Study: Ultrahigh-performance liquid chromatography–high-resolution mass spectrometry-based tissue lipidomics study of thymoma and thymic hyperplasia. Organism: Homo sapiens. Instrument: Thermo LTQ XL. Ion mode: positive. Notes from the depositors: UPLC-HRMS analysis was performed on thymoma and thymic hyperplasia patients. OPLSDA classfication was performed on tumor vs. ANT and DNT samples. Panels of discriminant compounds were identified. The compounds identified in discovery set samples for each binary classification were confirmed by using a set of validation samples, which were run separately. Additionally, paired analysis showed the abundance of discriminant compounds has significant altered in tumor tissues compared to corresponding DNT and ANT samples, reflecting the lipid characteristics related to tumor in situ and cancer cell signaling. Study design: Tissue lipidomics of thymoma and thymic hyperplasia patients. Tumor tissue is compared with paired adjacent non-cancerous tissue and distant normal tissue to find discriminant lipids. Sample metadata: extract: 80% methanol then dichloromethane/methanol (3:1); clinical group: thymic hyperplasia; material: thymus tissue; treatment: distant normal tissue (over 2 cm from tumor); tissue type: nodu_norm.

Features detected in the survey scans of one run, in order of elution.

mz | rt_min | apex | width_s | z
200.141 | 16.52 | 2.6e4 | 5 | -
1152.894 | 16.52 | 2.0e4 | 13 | 1
200.140 | 16.52 | 2.0e4 | 4 | -
855.743 | 16.52 | 1.9e4 | 11 | 1
873.046 | 16.52 | 1.4e4 | 8 | -
218.321 | 16.52 | 1.3e4 | 7 | -
872.473 | 16.52 | 8.8e3 | 6 | -
943.840 | 16.52 | 8.1e3 | 6 | -
898.747 | 16.54 | 7.1e4 | 6 | -
872.831 | 16.54 | 6.5e4 | 11 | 1
102.981 | 16.54 | 5.0e4 | 12 | -
198.275 | 16.54 | 4.8e4 | 8 | -
872.682 | 16.54 | 4.3e4 | 7 | -
873.832 | 16.54 | 3.6e4 | 6 | -
929.824 | 16.54 | 2.3e4 | 13 | -
241.503 | 16.54 | 1.2e4 | 9 | -
940.807 | 16.54 | 1.2e4 | 15 | -
873.140 | 16.54 | 1.1e4 | 11 | 2
315.432 | 16.54 | 1.1e4 | 9 | -
198.355 | 16.54 | 1.0e4 | 14 | -
384.373 | 16.54 | 9.7e3 | 17 | -
663.452 | 16.54 | 9.4e3 | 9 | -
903.809 | 16.55 | 4.5e4 | 14 | -
1136.907 | 16.55 | 2.5e4 | 6 | 1
1128.890 | 16.55 | 2.5e4 | 8 | 1
873.626 | 16.55 | 1.4e4 | 8 | -
121.120 | 16.55 | 1.3e4 | 15 | -
283.283 | 16.55 | 8.6e3 | 18 | -
1154.911 | 16.57 | 2.4e4 | 5 | 1
940.830 | 16.57 | 1.5e4 | 15 | -
942.810 | 16.57 | 1.5e4 | 14 | -
1178.908 | 16.57 | 1.2e4 | 13 | -
413.381 | 16.57 | 8.9e3 | 12 | -
782.723 | 16.58 | 5.5e4 | 13 | -
198.271 | 16.58 | 3.9e4 | 5 | -
898.896 | 16.58 | 2.0e4 | 13 | 1
873.881 | 16.58 | 2.0e4 | 11 | -
872.575 | 16.58 | 1.4e4 | 9 | -
899.667 | 16.58 | 1.2e4 | 11 | -
877.795 | 16.58 | 9.0e3 | 6 | -
102.757 | 16.60 | 5.7e4 | 7 | 3
921.721 | 16.60 | 2.0e4 | 13 | -
1196.918 | 16.60 | 1.8e4 | 9 | -
894.810 | 16.60 | 1.0e4 | 9 | -
841.669 | 16.61 | 7.9e3 | 6 | -
198.275 | 16.63 | 4.8e4 | 10 | -
898.752 | 16.63 | 3.7e4 | 5 | 1
784.731 | 16.63 | 9.5e3 | 6 | -
429.392 | 16.63 | 8.6e3 | 7 | -
1044.839 | 16.63 | 8.4e3 | 13 | -
152.070 | 16.63 | 8.3e3 | 5 | -
102.757 | 16.64 | 7.2e4 | 5 | -
102.869 | 16.64 | 3.9e4 | 8 | -
912.800 | 16.64 | 2.9e4 | 9 | 1
929.754 | 16.64 | 1.8e4 | 8 | 1
1173.921 | 16.64 | 1.3e4 | 6 | -
384.324 | 16.64 | 1.2e4 | 10 | -
872.747 | 16.66 | 7.8e4 | 5 | 1
914.815 | 16.66 | 3.9e4 | 13 | 1
978.847 | 16.66 | 1.9e4 | 7 | 1
120.044 | 16.66 | 8.3e3 | 12 | -
104.070 | 16.66 | 8.1e3 | 13 | -
783.726 | 16.67 | 2.7e4 | 13 | -
336.326 | 16.67 | 1.5e4 | 14 | -
945.732 | 16.67 | 1.3e4 | 10 | 1
924.836 | 16.67 | 1.1e4 | 5 | -
708.511 | 16.69 | 1.4e4 | 13 | -
485.467 | 16.69 | 1.2e4 | 13 | -
122.096 | 16.69 | 1.2e4 | 12 | -
273.254 | 16.69 | 8.0e3 | 8 | -
828.716 | 16.73 | 7.8e3 | 5 | -
200.147 | 16.75 | 2.7e4 | 5 | -
956.864 | 16.75 | 2.0e4 | 6 | -
874.561 | 16.75 | 1.7e4 | 6 | 2
332.331 | 16.75 | 1.0e4 | 4 | -
852.800 | 16.75 | 9.7e3 | 6 | -
205.086 | 16.75 | 8.0e3 | 10 | -
1180.923 | 16.76 | 1.9e4 | 11 | 1
875.035 | 16.76 | 1.7e4 | 8 | -
218.825 | 16.76 | 1.6e4 | 6 | -
875.080 | 16.76 | 1.4e4 | 10 | -
857.763 | 16.76 | 1.1e4 | 5 | -
875.102 | 16.76 | 1.1e4 | 4 | 2
901.840 | 16.78 | 7.5e4 | 8 | 1
198.275 | 16.78 | 5.6e4 | 5 | -
218.700 | 16.78 | 5.1e4 | 11 | 2
875.895 | 16.78 | 3.4e4 | 5 | -
875.927 | 16.78 | 3.1e4 | 6 | -
849.805 | 16.78 | 2.9e4 | 12 | -
875.916 | 16.78 | 2.7e4 | 7 | -
225.203 | 16.78 | 2.7e4 | 11 | 2
338.329 | 16.78 | 2.3e4 | 9 | -
225.454 | 16.78 | 1.8e4 | 9 | -
875.087 | 16.78 | 1.7e4 | 4 | -
1045.852 | 16.78 | 1.6e4 | 9 | -
212.196 | 16.78 | 1.2e4 | 10 | -
867.325 | 16.78 | 9.3e3 | 8 | -
718.537 | 16.78 | 9.2e3 | 7 | -
796.739 | 16.79 | 7.9e4 | 16 | 1
283.742 | 16.79 | 7.0e4 | 14 | -
218.950 | 16.79 | 3.3e4 | 10 | -
429.343 | 16.79 | 2.8e4 | 8 | -
428.336 | 16.79 | 2.3e4 | 31 | -
800.575 | 16.79 | 2.3e4 | 12 | -
874.540 | 16.79 | 2.2e4 | 4 | 2
944.826 | 16.79 | 2.0e4 | 10 | 1
618.252 | 16.79 | 1.6e4 | 8 | -
601.462 | 16.79 | 1.4e4 | 6 | -
884.779 | 16.79 | 1.3e4 | 7 | -
338.322 | 16.79 | 1.3e4 | 9 | -
198.195 | 16.79 | 1.2e4 | 7 | -
524.655 | 16.79 | 1.2e4 | 7 | -
875.206 | 16.79 | 1.2e4 | 8 | -
241.506 | 16.79 | 1.2e4 | 4 | -
198.357 | 16.79 | 1.1e4 | 5 | -
221.916 | 16.79 | 1.1e4 | 8 | -
882.350 | 16.79 | 1.0e4 | 5 | -
827.711 | 16.79 | 8.9e3 | 16 | -
283.548 | 16.79 | 8.9e3 | 14 | -
283.354 | 16.79 | 8.4e3 | 9 | -
174.128 | 16.79 | 8.3e3 | 6 | -
755.501 | 16.79 | 8.3e3 | 7 | -
874.847 | 16.81 | 7.6e4 | 6 | 1
921.729 | 16.81 | 6.9e4 | 16 | 1
874.687 | 16.81 | 4.8e4 | 12 | 1
200.145 | 16.81 | 3.9e4 | 10 | -
901.867 | 16.81 | 2.6e4 | 5 | 1
900.693 | 16.81 | 2.0e4 | 10 | 1
918.811 | 16.81 | 2.0e4 | 10 | 1
966.016 | 16.81 | 1.8e4 | 9 | -
875.621 | 16.81 | 1.7e4 | 12 | 3
856.777 | 16.81 | 1.1e4 | 10 | -
793.094 | 16.81 | 1.1e4 | 6 | -
955.851 | 16.82 | 2.9e4 | 16 | -
874.608 | 16.82 | 2.1e4 | 8 | 3
958.877 | 16.82 | 1.5e4 | 14 | -
1046.855 | 16.82 | 1.4e4 | 14 | -
223.149 | 16.82 | 1.0e4 | 22 | -
906.758 | 16.83 | 5.9e4 | 14 | -
384.328 | 16.83 | 1.0e4 | 6 | -
917.809 | 16.83 | 9.0e3 | 7 | -
853.727 | 16.85 | 3.7e4 | 18 | -
901.764 | 16.85 | 3.5e4 | 6 | -
1156.923 | 16.85 | 3.3e4 | 10 | 1
931.841 | 16.85 | 2.3e4 | 14 | -
198.353 | 16.85 | 9.9e3 | 4 | -
869.701 | 16.86 | 1.8e4 | 18 | 1
102.981 | 16.88 | 4.7e4 | 12 | -
200.148 | 16.88 | 2.4e4 | 4 | -
931.770 | 16.88 | 1.0e4 | 11 | -
429.390 | 16.89 | 1.0e4 | 12 | -
241.516 | 16.89 | 8.2e3 | 13 | -
384.325 | 16.91 | 1.1e4 | 5 | -
979.850 | 16.91 | 1.1e4 | 9 | 1
339.337 | 16.91 | 9.4e3 | 18 | -
914.815 | 16.92 | 4.7e4 | 8 | 1
916.831 | 16.92 | 4.1e4 | 13 | 1
854.730 | 16.92 | 2.1e4 | 17 | -
338.334 | 16.92 | 1.4e4 | 5 | -
810.755 | 16.94 | 8.3e4 | 13 | 1
943.853 | 16.94 | 1.5e4 | 6 | -
942.846 | 16.94 | 1.5e4 | 8 | -
1108.909 | 16.94 | 1.2e4 | 8 | 1
384.336 | 16.97 | 2.8e4 | 33 | -
176.107 | 16.98 | 8.0e3 | 21 | -
876.910 | 17.02 | 2.0e4 | 11 | -
876.681 | 17.02 | 1.7e4 | 8 | -
876.953 | 17.02 | 1.4e4 | 9 | -
385.359 | 17.02 | 9.3e3 | 10 | -
104.115 | 17.02 | 8.1e3 | 13 | -
956.863 | 17.03 | 3.6e4 | 15 | -
100.650 | 17.03 | 3.1e4 | 11 | -
877.716 | 17.03 | 2.2e4 | 5 | -
933.856 | 17.03 | 2.0e4 | 9 | -
384.361 | 17.03 | 1.9e4 | 9 | -
903.914 | 17.03 | 1.7e4 | 5 | 1
874.827 | 17.03 | 1.6e4 | 8 | -
429.365 | 17.03 | 1.6e4 | 18 | -
874.858 | 17.03 | 1.0e4 | 8 | -
618.281 | 17.03 | 9.7e3 | 13 | -
877.091 | 17.03 | 9.0e3 | 9 | -
103.205 | 17.05 | 4.3e4 | 10 | 3
219.204 | 17.05 | 2.5e4 | 10 | -
903.871 | 17.05 | 2.3e4 | 5 | 1
219.454 | 17.05 | 1.5e4 | 9 | -
273.494 | 17.05 | 1.4e4 | 13 | -
966.058 | 17.05 | 1.3e4 | 13 | -
385.341 | 17.05 | 1.1e4 | 12 | -
933.788 | 17.05 | 9.3e3 | 9 | -
1048.873 | 17.05 | 9.3e3 | 11 | -
198.359 | 17.05 | 7.9e3 | 9 | -
198.278 | 17.06 | 3.8e4 | 12 | -
905.857 | 17.06 | 3.6e4 | 13 | -
225.707 | 17.06 | 1.5e4 | 10 | -
103.317 | 17.06 | 1.4e4 | 7 | -
903.749 | 17.06 | 1.2e4 | 13 | -
577.485 | 17.06 | 1.2e4 | 5 | -
944.862 | 17.06 | 1.2e4 | 17 | 1
429.392 | 17.06 | 1.1e4 | 19 | -
103.122 | 17.06 | 1.1e4 | 15 | -
904.906 | 17.06 | 9.9e3 | 5 | -
225.958 | 17.06 | 9.2e3 | 9 | -
872.719 | 17.06 | 8.8e3 | 14 | -
198.197 | 17.06 | 7.8e3 | 13 | -
897.730 | 17.07 | 6.9e4 | 15 | 1
902.864 | 17.07 | 5.0e4 | 11 | 1
103.429 | 17.07 | 2.9e4 | 9 | -
876.720 | 17.07 | 2.7e4 | 10 | 1
957.866 | 17.07 | 2.5e4 | 13 | -
855.742 | 17.07 | 2.3e4 | 15 | 1
200.145 | 17.07 | 2.2e4 | 4 | -
858.792 | 17.07 | 2.0e4 | 9 | 1
850.830 | 17.07 | 1.4e4 | 11 | 1
876.670 | 17.07 | 1.2e4 | 6 | -
946.841 | 17.07 | 1.1e4 | 15 | 1
920.826 | 17.07 | 1.1e4 | 12 | 1
788.543 | 17.07 | 8.8e3 | 16 | -
603.503 | 17.07 | 8.7e3 | 12 | -
100.316 | 17.07 | 7.8e3 | 4 | -
907.770 | 17.09 | 8.0e4 | 14 | 1
923.744 | 17.09 | 5.9e4 | 13 | 1
877.774 | 17.10 | 3.5e4 | 5 | -
903.791 | 17.10 | 2.6e4 | 9 | -
385.340 | 17.10 | 1.0e4 | 13 | -
903.892 | 17.10 | 9.3e3 | 8 | -
384.357 | 17.12 | 3.0e4 | 35 | -
902.911 | 17.12 | 1.6e4 | 9 | -
200.140 | 17.12 | 1.5e4 | 6 | -
876.689 | 17.12 | 1.3e4 | 11 | -
877.750 | 17.12 | 1.2e4 | 6 | -
384.367 | 17.12 | 1.1e4 | 19 | -
871.716 | 17.14 | 1.2e4 | 15 | -
830.711 | 17.15 | 1.0e4 | 7 | -
829.707 | 17.17 | 9.1e3 | 11 | -
864.803 | 17.18 | 8.3e4 | 10 | 1
838.786 | 17.18 | 4.6e4 | 13 | 1
918.846 | 17.18 | 2.3e4 | 16 | 1
860.812 | 17.18 | 8.4e3 | 6 | 1
431.352 | 17.18 | 8.3e3 | 6 | -
384.336 | 17.20 | 2.9e4 | 26 | -
121.120 | 17.20 | 1.7e4 | 7 | -
102.130 | 17.20 | 1.1e4 | 4 | -
380.316 | 17.21 | 9.6e3 | 20 | -
959.882 | 17.29 | 2.7e4 | 9 | 1
384.366 | 17.29 | 9.0e3 | 13 | -
100.650 | 17.31 | 8.3e4 | 8 | -
958.879 | 17.31 | 2.8e4 | 13 | -
925.761 | 17.31 | 2.2e4 | 12 | 1
909.787 | 17.32 | 3.9e4 | 11 | 1
198.281 | 17.32 | 1.7e4 | 12 | -
429.422 | 17.32 | 8.5e3 | 6 | -
852.802 | 17.34 | 8.3e4 | 8 | 1
384.359 | 17.34 | 2.6e4 | 13 | 1
429.376 | 17.35 | 1.8e4 | 8 | 1
904.801 | 17.35 | 1.2e4 | 9 | 1
884.775 | 17.35 | 9.9e3 | 12 | 1
899.746 | 17.35 | 9.2e3 | 11 | 1
429.415 | 17.38 | 1.3e4 | 44 | -
429.392 | 17.40 | 1.3e4 | 26 | -
384.324 | 17.40 | 1.2e4 | 31 | -
881.838 | 17.40 | 1.1e4 | 10 | -
866.815 | 17.43 | 1.6e4 | 11 | 1
200.144 | 17.43 | 1.0e4 | 10 | -
862.821 | 17.46 | 8.3e3 | 10 | 1
892.832 | 17.48 | 2.0e4 | 12 | 1
200.146 | 17.48 | 9.0e3 | 5 | -
429.374 | 17.50 | 2.3e4 | 32 | 1
200.148 | 17.53 | 9.1e3 | 20 | -
384.324 | 17.54 | 9.2e3 | 19 | -
384.330 | 17.56 | 1.3e4 | 15 | -
880.832 | 17.59 | 4.4e4 | 9 | 1
429.422 | 17.64 | 1.1e4 | 8 | -
384.337 | 17.66 | 2.6e4 | 18 | -
122.096 | 17.66 | 1.8e4 | 35 | -
102.126 | 17.69 | 1.5e4 | 8 | -
198.270 | 17.69 | 1.2e4 | 5 | -
920.863 | 17.71 | 2.0e4 | 14 | -
894.847 | 17.71 | 1.3e4 | 13 | 1
384.337 | 17.74 | 2.9e4 | 20 | -
200.145 | 17.74 | 9.0e3 | 22 | -
946.879 | 17.76 | 1.3e4 | 13 | 1
921.865 | 17.76 | 1.2e4 | 12 | -
198.270 | 17.79 | 1.1e4 | 8 | -
986.909 | 17.81 | 1.2e4 | 9 | -
384.373 | 17.81 | 9.0e3 | 8 | -
960.894 | 17.82 | 2.9e4 | 13 | 1
908.863 | 17.82 | 2.6e4 | 15 | 1
935.882 | 17.82 | 1.8e4 | 15 | -
